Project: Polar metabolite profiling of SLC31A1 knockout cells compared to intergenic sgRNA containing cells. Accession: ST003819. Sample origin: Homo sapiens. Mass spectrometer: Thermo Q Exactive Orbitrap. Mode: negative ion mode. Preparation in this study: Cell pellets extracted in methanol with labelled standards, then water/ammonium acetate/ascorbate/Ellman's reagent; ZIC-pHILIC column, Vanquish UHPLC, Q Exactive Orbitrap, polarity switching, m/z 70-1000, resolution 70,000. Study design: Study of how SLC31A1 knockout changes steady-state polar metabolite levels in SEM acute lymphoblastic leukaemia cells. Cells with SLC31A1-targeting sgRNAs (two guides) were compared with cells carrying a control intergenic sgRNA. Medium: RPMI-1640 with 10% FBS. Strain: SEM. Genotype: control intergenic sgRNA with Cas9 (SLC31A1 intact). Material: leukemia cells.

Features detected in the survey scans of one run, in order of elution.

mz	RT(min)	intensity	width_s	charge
239.129	1.78	2.5e5	7	-
94.335	1.78	2.4e5	10	-
83.246	1.78	1.8e5	11	-
243.016	1.80	2.3e6	13	-
293.176	1.80	2.3e6	13	1
274.002	1.80	2.2e6	6	-
393.022	1.80	1.4e6	13	-
123.999	1.80	1.2e6	15	-
212.002	1.80	1.2e6	11	-
849.612	1.80	9.7e5	41	1
199.170	1.80	7.5e5	11	-
227.202	1.80	7.4e5	14	-
108.003	1.80	6.3e5	9	-
426.987	1.80	6.0e5	11	-
379.198	1.80	6.0e5	10	-
226.009	1.80	5.8e5	13	-
352.981	1.80	5.3e5	21	-
318.998	1.80	5.2e5	9	-
522.921	1.80	5.0e5	18	-
378.804	1.80	4.9e5	14	-
168.989	1.80	4.9e5	6	-
257.989	1.80	3.7e5	17	-
205.160	1.80	3.4e5	18	-
164.018	1.80	3.1e5	14	-
94.336	1.80	2.6e5	8	-
309.171	1.82	9.4e5	8	-
339.254	1.82	4.5e5	17	-
892.577	1.82	3.2e5	5	-
255.984	1.82	2.8e5	5	-
299.202	1.84	6.5e5	13	-
223.134	1.84	2.0e5	7	-
269.139	1.86	9.5e5	11	1
185.155	1.86	4.1e5	11	-
153.992	1.86	3.9e5	7	-
154.004	1.86	2.9e5	7	-
834.590	1.86	2.8e5	23	-
584.357	1.86	2.7e5	8	-
456.974	1.88	1.3e6	10	1
349.977	1.88	7.6e5	11	-
503.973	1.88	7.3e5	11	-
551.956	1.88	7.1e5	14	1
301.217	1.88	4.4e5	10	-
251.483	1.88	2.7e5	7	-
239.140	1.88	2.1e5	24	-
655.308	1.88	1.7e5	10	-
171.139	1.90	1.4e6	10	-
258.008	1.90	8.8e5	8	-
165.041	1.90	5.1e5	9	-
332.975	1.90	3.4e5	9	-
682.016	1.90	2.5e5	7	-
253.144	1.90	2.4e5	7	-
316.200	1.90	2.2e5	13	-
402.021	1.90	2.0e5	8	-
357.135	1.90	1.9e5	15	-
639.901	1.91	8.1e5	15	1
515.991	1.91	2.6e5	10	-
834.534	1.91	2.2e5	8	-
262.064	1.91	1.9e5	8	-
209.155	1.91	1.8e5	7	-
332.984	1.93	3.4e5	8	-
498.289	1.93	2.6e5	9	-
317.212	1.93	2.4e5	13	-
236.106	1.93	2.0e5	22	-
354.962	1.95	6.9e5	10	1
197.049	1.95	1.9e5	6	-
315.197	1.97	9.8e5	14	-
329.233	1.97	2.8e5	12	-
376.973	1.97	2.6e5	12	-
778.971	1.97	1.9e5	8	-
289.102	1.99	1.6e6	9	1
212.012	1.99	1.3e6	7	1
591.944	1.99	1.2e6	12	1
373.130	1.99	1.1e6	13	1
757.101	1.99	4.2e5	8	1
285.994	1.99	3.3e5	9	-
425.004	1.99	3.2e5	10	-
361.166	1.99	2.7e5	12	-
167.038	1.99	2.1e5	8	-
318.968	1.99	1.9e5	10	-
362.957	1.99	1.8e5	8	-
143.108	2.01	2.4e6	8	1
279.044	2.01	9.8e5	8	1
329.176	2.01	3.3e5	13	1
303.948	2.01	2.1e5	7	-
575.949	2.03	5.2e5	12	1
282.021	2.03	3.6e5	8	-
747.041	2.03	2.9e5	8	1
323.034	2.03	2.6e5	8	-
132.057	2.05	3.7e5	6	-
121.052	2.05	3.0e5	8	-
344.027	2.05	2.6e5	9	-
182.038	2.07	4.2e5	10	-
168.030	2.07	1.9e5	8	-
465.019	2.07	1.9e5	9	-
242.176	2.09	1.6e6	8	1
208.025	2.09	5.2e5	14	-
214.018	2.09	4.5e5	7	-
209.009	2.11	1.3e6	8	1
197.996	2.11	1.1e6	7	1
180.030	2.11	8.6e5	8	1
136.040	2.11	4.4e5	10	-
116.928	2.11	4.4e5	19	-
154.006	2.11	3.7e5	7	-
224.039	2.11	3.1e5	7	-
448.307	2.11	2.4e5	13	1
289.932	2.11	2.1e5	7	-
177.056	2.11	1.8e5	10	-
393.981	2.13	1.0e6	8	1
250.054	2.13	6.7e5	8	1
194.906	2.13	4.0e5	10	-
596.962	2.13	3.3e5	10	1
353.052	2.13	2.8e5	8	-
881.063	2.13	2.4e5	7	1
187.007	2.13	2.2e5	6	-
245.971	2.13	1.9e5	24	-
213.023	2.13	1.7e5	6	-
457.053	2.15	2.1e6	9	1
413.064	2.15	5.2e5	8	1
259.046	2.15	3.1e5	14	-
375.145	2.15	2.9e5	13	-
517.989	2.15	2.5e5	12	1
335.223	2.15	2.5e5	13	-
153.020	2.15	2.4e5	9	-
331.192	2.15	2.3e5	24	-
295.046	2.15	2.0e5	20	-
366.063	2.15	1.9e5	10	-
184.017	2.15	1.7e5	7	-
299.041	2.17	2.2e6	9	1
224.057	2.17	5.8e5	9	-
223.025	2.17	4.6e5	10	-
312.055	2.17	2.9e5	9	-
301.990	2.17	2.2e5	13	-
297.025	2.18	6.2e5	12	-
295.898	2.18	5.1e5	9	-
297.062	2.18	4.5e5	8	1
228.160	2.18	2.6e5	6	-
212.057	2.18	2.4e5	8	-
297.895	2.18	1.8e5	7	-
536.043	2.18	1.8e5	8	-
646.988	2.20	2.2e6	7	1
136.994	2.20	1.4e6	3	-
171.103	2.20	5.4e5	17	-
577.027	2.20	2.7e5	6	-
195.030	2.20	2.6e5	12	-
145.087	2.20	1.7e5	6	-
210.041	2.22	1.5e6	7	1
166.051	2.22	5.1e5	8	-
122.007	2.24	1.9e6	8	-
561.970	2.24	4.4e5	12	1
241.035	2.24	3.9e5	10	-
211.025	2.24	3.9e5	8	-
179.055	2.24	3.7e5	3	-
212.020	2.24	3.4e5	8	-
93.034	2.24	3.3e5	10	-
529.996	2.24	3.1e5	6	-
449.048	2.24	2.9e5	9	-
261.062	2.24	2.9e5	5	-
443.038	2.24	2.5e5	5	-
226.036	2.24	2.3e5	8	-
150.020	2.24	1.8e5	7	-
193.014	2.24	1.7e5	9	-
183.030	2.24	1.7e5	12	-
129.056	2.26	1.2e6	15	-
334.050	2.26	2.6e5	8	-
181.014	2.26	1.9e5	12	-
199.976	2.28	2.1e6	13	1
107.036	2.28	1.7e6	6	-
121.052	2.28	9.9e5	7	-
109.041	2.28	9.0e5	6	-
163.062	2.28	6.5e5	8	-
128.993	2.28	3.3e5	13	-
257.981	2.28	2.8e5	7	-
399.050	2.28	2.7e5	3	-
91.030	2.28	2.2e5	6	-
141.983	2.30	2.0e6	13	1
140.035	2.30	5.4e5	10	-
222.970	2.30	1.9e5	10	-
125.988	2.32	1.3e6	8	-
126.996	2.32	9.9e5	13	-
127.985	2.34	3.9e5	12	-
96.999	2.34	3.7e5	10	-
198.041	2.34	1.9e5	15	-
277.056	2.34	1.7e5	19	-
169.014	2.36	7.1e5	12	-
197.012	2.36	4.1e5	8	-
158.986	2.36	3.3e5	10	-
238.036	2.36	3.1e5	16	-
257.030	2.36	2.2e5	17	-
145.014	2.36	1.6e5	16	-
196.025	2.38	5.9e5	14	-
246.034	2.38	4.2e5	17	-
96.977	2.38	2.1e5	13	-
448.979	2.40	3.1e5	7	-
232.024	2.40	2.7e5	10	-
148.985	2.40	2.0e5	13	-
312.996	2.42	3.8e5	19	-
152.035	2.44	1.1e6	15	-
172.991	2.44	4.0e5	10	-
193.025	2.44	2.3e5	12	-
135.056	2.45	2.1e6	8	-
118.904	2.45	1.3e6	9	-
116.907	2.45	1.3e6	10	-
122.002	2.45	8.4e5	12	-
120.901	2.45	4.5e5	10	-
199.008	2.45	2.5e5	19	-
179.005	2.45	2.5e5	16	-
287.041	2.45	1.9e5	9	-
350.045	2.45	1.6e5	20	-
121.041	2.47	7.5e5	13	-
151.040	2.47	6.5e5	9	-
113.024	2.47	6.1e5	10	-
162.894	2.47	2.8e5	10	-
160.897	2.47	2.7e5	10	-
179.017	2.47	1.7e5	13	-
148.988	2.49	7.2e5	16	-
121.029	2.49	6.3e5	16	-
149.036	2.49	4.7e5	10	-
172.025	2.49	3.4e5	9	-
136.017	2.49	2.3e5	10	-
323.909	2.49	2.2e5	38	-
450.972	2.49	1.8e5	68	-
136.060	2.51	2.7e5	14	-
180.067	2.51	1.7e5	12	-
148.944	2.53	2.4e5	13	-
137.982	2.53	1.7e5	48	-
317.052	2.55	5.7e5	17	-
369.047	2.55	3.2e5	13	-
210.004	2.55	2.0e5	8	-
171.012	2.55	2.0e5	12	-
121.998	2.55	1.9e5	10	-
125.024	2.55	1.7e5	36	-
322.907	2.57	1.3e6	42	-
165.997	2.57	9.8e5	98	-
178.926	2.57	3.8e5	10	-
434.070	2.57	3.5e5	60	-
242.067	2.57	3.4e5	16	-
138.986	2.57	2.9e5	28	-
549.968	2.57	2.4e5	18	-
329.052	2.59	6.4e5	17	-
91.022	2.59	4.7e5	12	-
180.999	2.59	4.1e5	63	-
222.970	2.59	4.1e5	20	-
124.040	2.59	3.3e5	15	-
237.040	2.59	1.9e5	15	-
225.981	2.61	4.6e5	53	-
398.970	2.61	2.6e5	21	-
192.030	2.61	2.1e5	18	-
224.020	2.61	1.9e5	13	-
227.020	2.63	2.0e6	13	-
130.017	2.63	4.5e5	68	-
222.993	2.63	4.0e5	15	-
133.017	2.63	3.8e5	17	-
150.998	2.63	2.8e5	21	-
168.031	2.63	2.1e5	15	-
524.948	2.63	2.1e5	27	-
254.067	2.63	1.8e5	23	-
446.945	2.65	2.8e5	8	-
165.988	2.65	2.4e5	12	-
435.033	2.65	1.8e5	30	-
143.071	2.65	1.6e5	14	-
83.014	2.67	2.3e6	8	1
222.041	2.67	2.9e5	15	-
139.007	2.67	2.6e5	8	-
184.025	2.67	1.8e5	12	-
85.029	2.69	2.7e5	13	-
154.998	2.71	1.3e6	9	-
196.062	2.71	4.9e5	21	-
116.014	2.71	3.1e5	20	-
121.998	2.71	2.3e5	12	-
148.984	2.71	2.0e5	20	-
133.051	2.71	1.6e5	10	-
178.984	2.72	1.5e6	31	-
166.985	2.72	1.4e6	98	-
129.019	2.72	9.2e5	16	-
179.056	2.72	7.0e5	32	-
179.003	2.72	5.9e5	90	-
149.042	2.72	4.2e5	35	-
149.002	2.72	3.3e5	39	-
117.019	2.72	2.3e5	12	-
447.012	2.72	2.0e5	32	-
185.112	2.72	1.7e5	77	-
165.992	2.74	2.4e6	102	-
261.937	2.74	1.7e6	13	-
364.061	2.74	4.0e5	23	-
151.001	2.74	3.3e5	25	-
508.012	2.74	2.6e5	14	-
126.012	2.76	1.8e6	12	-
215.020	2.76	8.2e5	12	-
128.009	2.76	5.7e5	10	-
549.950	2.76	4.3e5	22	-
185.045	2.76	2.9e5	13	-
164.996	2.76	2.5e5	27	-
201.040	2.76	2.1e5	35	-
180.030	2.76	1.9e5	51	-
240.051	2.78	7.8e5	29	-
447.003	2.78	5.5e5	76	-
138.990	2.78	3.6e5	52	-
213.041	2.78	3.6e5	16	-
88.988	2.78	1.9e5	13	-
179.035	2.78	1.7e5	17	-
96.977	2.78	1.7e5	17	-
186.041	2.80	1.3e6	15	-
122.002	2.80	1.2e6	16	-
179.989	2.80	1.1e6	83	-
223.980	2.80	5.4e5	86	-
222.970	2.80	5.1e5	18	-
155.035	2.80	3.1e5	24	-
147.986	2.80	2.9e5	30	-
170.991	2.80	2.7e5	67	-
132.012	2.80	2.6e5	8	-
101.061	2.80	2.2e5	28	-
165.988	2.80	2.2e5	5	-
114.056	2.80	1.8e5	8	-
163.982	2.80	1.8e5	62	-
121.041	2.82	1.2e6	15	1
105.019	2.82	6.1e5	12	-
102.002	2.82	4.3e5	12	-
714.928	2.82	4.2e5	62	-
484.927	2.82	3.5e5	32	-
109.041	2.82	3.5e5	15	-
192.999	2.82	3.2e5	31	-
284.023	2.82	3.0e5	13	-
106.041	2.82	2.7e5	10	-
222.895	2.82	2.2e5	73	-
446.929	2.82	1.9e5	10	-
151.051	2.82	1.6e5	18	-
224.986	2.84	6.4e5	67	-
148.989	2.84	6.3e5	35	-
446.939	2.84	4.8e5	71	-
148.946	2.84	4.3e5	24	-
222.891	2.84	2.4e5	14	-
446.720	2.84	2.0e5	44	-
93.022	2.84	2.0e5	14	-
429.022	2.84	1.8e5	20	-
294.179	2.84	1.6e5	24	-
120.009	2.86	1.5e6	102	-
179.992	2.86	1.1e6	98	-
135.002	2.86	6.5e5	93	-
194.007	2.86	3.3e5	24	-
174.997	2.86	2.9e5	45	-
78.011	2.86	2.9e5	68	-
500.921	2.86	2.8e5	43	-
115.040	2.86	1.9e5	44	-
239.020	2.88	8.6e5	15	-
327.036	2.88	4.4e5	29	-
742.955	2.88	2.8e5	25	-
408.981	2.88	1.7e5	28	-
179.000	2.90	1.6e6	96	-
121.983	2.90	7.6e5	79	-
136.040	2.90	6.8e5	16	-
195.030	2.90	3.3e5	32	-
207.030	2.90	2.8e5	15	-
224.020	2.90	2.6e5	20	-
179.017	2.90	2.2e5	24	-
242.039	2.90	1.8e5	14	-
219.041	2.90	1.8e5	14	-
200.998	2.90	1.7e5	8	-
225.004	2.92	4.1e5	13	-
149.043	2.92	4.0e5	23	-
256.236	2.92	2.8e5	31	-
99.009	2.92	1.7e5	20	-
193.079	2.92	1.6e5	76	-
151.005	2.94	8.2e5	98	-
151.998	2.94	5.1e5	91	-
221.022	2.94	3.9e5	93	-
194.006	2.94	2.5e5	14	-
308.981	2.94	1.6e5	33	-
241.035	2.95	1.5e6	15	-
449.969	2.95	1.2e6	75	-
407.002	2.95	7.8e5	16	1
261.061	2.95	4.9e5	11	-
245.067	2.95	4.7e5	9	-
123.056	2.97	1.8e6	11	-
147.057	2.97	8.4e5	13	-
133.017	2.97	4.7e5	25	-
226.072	2.97	3.4e5	18	-
122.025	2.97	3.4e5	46	-
190.054	2.97	3.0e5	10	-
196.007	2.97	2.6e5	29	-
271.046	2.97	2.6e5	27	-
164.035	2.97	2.2e5	23	-
299.041	2.97	1.9e5	28	-
281.249	2.97	1.8e5	9	-
165.019	2.99	1.6e6	15	1
270.062	2.99	9.9e5	15	-
453.024	2.99	8.1e5	9	-
229.035	2.99	6.8e5	10	-
211.025	2.99	5.9e5	15	-
179.005	2.99	3.4e5	69	-
166.051	2.99	3.3e5	14	-
297.025	2.99	3.0e5	11	-
418.035	2.99	2.0e5	13	-
229.959	2.99	1.7e5	20	-
240.015	2.99	1.7e5	9	-
389.009	3.01	6.2e5	9	-
194.046	3.03	9.9e5	14	-
359.002	3.03	6.1e5	16	-
157.014	3.03	3.5e5	15	-
165.988	3.03	2.6e5	8	-
96.977	3.03	2.2e5	13	-
